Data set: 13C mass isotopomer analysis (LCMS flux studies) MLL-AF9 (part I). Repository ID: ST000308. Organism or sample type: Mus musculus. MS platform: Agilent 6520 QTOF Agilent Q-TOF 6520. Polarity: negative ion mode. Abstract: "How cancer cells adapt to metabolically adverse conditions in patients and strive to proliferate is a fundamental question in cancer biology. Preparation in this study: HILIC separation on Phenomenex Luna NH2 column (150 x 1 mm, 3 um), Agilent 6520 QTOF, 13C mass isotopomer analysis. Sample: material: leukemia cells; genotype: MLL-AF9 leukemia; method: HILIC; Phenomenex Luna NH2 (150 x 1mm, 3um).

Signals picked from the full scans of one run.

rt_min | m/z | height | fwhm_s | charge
1.91 | 391.290 | 2.1e4 | 17 | -
1.91 | 415.305 | 1.6e4 | 17 | 1
1.93 | 283.263 | 2.5e5 | 19 | 1
1.93 | 700.528 | 5.6e4 | 14 | 1
1.93 | 726.543 | 2.4e4 | 15 | 1
1.94 | 728.558 | 2.3e4 | 15 | 1
1.94 | 165.040 | 1.5e4 | 18 | 1
1.94 | 818.489 | 7.9e3 | 10 | 1
1.96 | 750.544 | 6.7e4 | 14 | 1
1.96 | 564.343 | 1.8e4 | 9 | 1
1.98 | 417.320 | 5.1e6 | 20 | 1
1.98 | 59.014 | 6.6e5 | 20 | 1
1.98 | 491.356 | 6.9e3 | 20 | 1
1.99 | 426.356 | 1.8e4 | 10 | 1
1.99 | 715.608 | 1.3e4 | 18 | 1
1.99 | 793.168 | 6.7e3 | 12 | 1
2.01 | 680.565 | 2.3e4 | 27 | -
2.01 | 551.343 | 9.7e3 | 10 | -
2.01 | 806.591 | 9.2e3 | 21 | 1
2.01 | 690.635 | 8.2e3 | 10 | -
2.03 | 445.353 | 6.1e4 | 12 | 1
2.03 | 403.306 | 4.7e4 | 25 | 1
2.03 | 666.601 | 2.0e4 | 22 | 1
2.03 | 849.662 | 1.1e4 | 24 | 1
2.03 | 703.557 | 7.2e3 | 8 | -
2.03 | 599.526 | 6.9e3 | 10 | -
2.03 | 834.622 | 6.1e3 | 27 | 1
2.04 | 611.362 | 1.7e4 | 18 | 1
2.04 | 653.531 | 1.2e4 | 9 | -
2.04 | 844.642 | 1.1e4 | 30 | 1
2.04 | 822.589 | 1.0e4 | 17 | 1
2.04 | 465.170 | 7.4e3 | 6 | -
2.04 | 625.504 | 5.9e3 | 9 | -
2.06 | 818.627 | 2.2e4 | 25 | 1
2.06 | 603.491 | 1.5e4 | 6 | -
2.08 | 365.245 | 1.3e5 | 32 | 1
2.08 | 846.655 | 2.3e4 | 25 | 1
2.08 | 706.633 | 1.3e4 | 24 | -
2.08 | 708.646 | 8.8e3 | 24 | 1
2.08 | 687.407 | 7.7e3 | 9 | 1
